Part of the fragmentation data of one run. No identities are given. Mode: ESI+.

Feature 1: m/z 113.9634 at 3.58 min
Mass,Rel. Int.
113.964,100.0
90.946,11.7

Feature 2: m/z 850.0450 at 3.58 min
Mass,Rel. Int.
850.040,42.5
809.022,20.3
807.998,100.0
675.980,9.6
583.355,5.8
360.936,6.7
359.947,8.8
250.948,6.3
246.917,6.2
242.190,6.3

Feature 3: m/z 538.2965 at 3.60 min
Mass,Rel. Int.
538.293,100.0
507.491,18.0
498.499,45.8
444.988,15.7
365.240,16.6
347.226,33.7
329.206,18.0
272.024,13.3
271.951,14.4
200.152,15.2

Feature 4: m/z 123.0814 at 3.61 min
Mass,Rel. Int.
123.081,100.0
113.964,23.2
113.026,8.1
107.058,10.5
97.990,9.6

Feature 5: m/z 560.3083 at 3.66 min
Mass,Rel. Int.
560.314,100.0
541.055,19.3
506.081,21.2
389.231,33.7
319.229,20.1
293.967,17.4
244.282,19.3
232.132,25.4
199.089,18.2
89.060,25.8

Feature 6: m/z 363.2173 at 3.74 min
Mass,Rel. Int.
363.219,100.0
361.203,21.9
349.119,8.2
327.202,8.1
319.094,7.3
267.179,14.8
265.165,7.0
211.111,9.7
159.112,12.5
133.102,8.3

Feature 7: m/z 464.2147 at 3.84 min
Mass,Rel. Int.
464.217,100.0
404.200,10.2
384.667,5.7
331.164,11.3
317.154,10.1
298.132,12.9
297.125,29.8
288.165,8.0
269.128,14.6
237.102,11.8

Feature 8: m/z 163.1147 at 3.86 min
Mass,Rel. Int.
163.114,100.0
149.062,19.9
145.106,20.5
142.037,13.9
141.188,15.2
139.981,17.2
137.053,12.2
134.063,12.9
128.048,12.2
127.094,28.5

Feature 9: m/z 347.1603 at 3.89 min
Mass,Rel. Int.
347.163,100.0
269.127,20.6
231.112,44.8
216.104,41.6
212.093,21.4
192.185,20.4
191.081,56.1
188.072,27.3
138.055,26.0
136.074,27.3

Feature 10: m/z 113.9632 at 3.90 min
Mass,Rel. Int.
113.963,100.0
108.959,7.7
90.948,8.6
87.047,8.2

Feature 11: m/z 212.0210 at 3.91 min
Mass,Rel. Int.
212.020,100.0
207.020,7.0
204.096,6.5
197.046,6.4
195.015,8.4
194.009,36.5
193.198,8.5
168.945,6.9
167.994,75.1
84.959,7.4

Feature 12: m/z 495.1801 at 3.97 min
Mass,Rel. Int.
395.231,9.8
394.820,9.0
356.049,9.6
346.013,10.9
345.051,8.8
306.761,10.3
260.090,23.1
259.086,100.0
211.262,10.0
202.107,8.5

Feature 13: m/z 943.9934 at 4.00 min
Mass,Rel. Int.
943.998,100.0
942.232,10.6
736.984,6.3
669.430,5.9
650.711,5.7
557.909,6.9
514.022,5.7
513.158,5.9
507.884,8.3
339.228,9.8

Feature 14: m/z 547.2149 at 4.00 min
Mass,Rel. Int.
547.219,100.0
534.513,12.8
526.977,25.4
519.038,14.4
372.204,12.6
371.182,31.5
309.181,11.9
300.059,13.0
211.965,11.5
159.125,11.2

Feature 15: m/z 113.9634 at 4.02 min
Mass,Rel. Int.
113.962,100.0
90.943,20.9
86.059,15.7

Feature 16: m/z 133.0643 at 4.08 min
Mass,Rel. Int.
133.063,100.0
115.943,7.0
105.069,9.8
86.097,13.7
79.054,14.4

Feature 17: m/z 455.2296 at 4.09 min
Mass,Rel. Int.
453.137,6.7
419.209,15.1
309.107,7.0
288.972,6.1
268.084,6.0
201.058,6.0
180.978,9.2
129.128,15.1
112.121,17.6
111.116,100.0

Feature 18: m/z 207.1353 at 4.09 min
Mass,Rel. Int.
207.137,100.0
202.987,10.0
195.078,9.6
172.008,6.9
166.096,12.8
164.118,14.9
147.084,13.6
133.070,14.0
125.057,6.7
84.956,6.9

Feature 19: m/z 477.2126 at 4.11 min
Mass,Rel. Int.
477.216,100.0
460.210,35.4
459.200,48.1
441.196,43.8
349.100,49.6
332.080,51.6
331.077,50.0
251.125,57.3
220.976,69.6
202.959,51.6

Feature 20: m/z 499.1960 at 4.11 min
Mass,Rel. Int.
499.193,100.0
497.282,15.9
497.184,46.1
371.077,16.4
340.225,10.9
327.084,26.2
242.956,14.8
199.151,10.3
198.961,16.4
149.058,9.8

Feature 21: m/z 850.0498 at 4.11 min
Mass,Rel. Int.
850.051,26.2
809.007,26.8
808.001,100.0
807.941,15.7
491.164,8.6
417.222,9.2
299.136,8.2
297.932,9.7
277.046,9.4
233.054,11.6

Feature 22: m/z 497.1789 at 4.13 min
Mass,Rel. Int.
497.177,100.0
495.199,14.8
371.081,17.1
327.084,22.1
300.089,14.0
298.094,17.4
248.974,13.2
242.955,19.3
198.963,19.0
175.063,12.9

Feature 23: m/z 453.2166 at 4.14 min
Mass,Rel. Int.
451.216,12.6
437.081,12.9
330.070,15.7
292.985,13.4
245.194,11.2
243.117,11.2
205.145,13.4
147.138,14.8
127.112,100.0
109.099,40.3

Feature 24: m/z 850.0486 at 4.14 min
Mass,Rel. Int.
850.040,28.2
809.003,39.0
808.003,100.0
676.981,11.8
632.832,11.6
431.932,8.0
336.890,8.0
248.916,16.8
223.933,7.8
175.985,10.7

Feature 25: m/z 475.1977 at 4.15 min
Mass,Rel. Int.
457.187,27.1
333.149,25.1
329.065,24.6
303.178,21.3
302.176,100.0
300.166,30.9
199.075,29.0
179.131,33.8
127.113,43.5
109.102,40.6

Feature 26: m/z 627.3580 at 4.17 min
Mass,Rel. Int.
451.324,5.0
433.316,30.3
432.314,49.2
415.305,25.5
414.300,100.0
339.272,23.2
321.260,7.5
177.131,5.1
161.131,4.9
158.079,4.9

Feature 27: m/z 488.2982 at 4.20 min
Mass,Rel. Int.
488.305,100.0
470.279,9.2
401.212,8.4
299.122,7.0
291.154,10.4
225.114,8.7
222.061,6.5
183.066,10.9
141.096,6.5
140.063,9.2

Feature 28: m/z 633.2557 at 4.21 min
Mass,Rel. Int.
616.241,17.8
420.322,17.3
419.315,70.3
402.308,21.4
401.305,100.0
383.297,38.2
345.149,17.6
161.135,19.4
145.088,24.8
141.018,18.1

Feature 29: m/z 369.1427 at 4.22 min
Mass,Rel. Int.
369.144,100.0
351.194,20.7
351.126,17.2
337.115,58.6
202.106,16.1
191.062,14.6
166.158,15.3
123.083,19.5
120.011,15.3
81.034,16.1

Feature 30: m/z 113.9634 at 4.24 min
Mass,Rel. Int.
114.093,14.1
114.051,23.5
113.963,100.0

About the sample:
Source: Homo sapiens
MS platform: maXis 4G
Preparation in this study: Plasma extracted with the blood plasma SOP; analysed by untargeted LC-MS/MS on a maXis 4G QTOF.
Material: blood plasma
Clinical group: liver cirrhosis
Dataset: Nobel twin study blood plasma
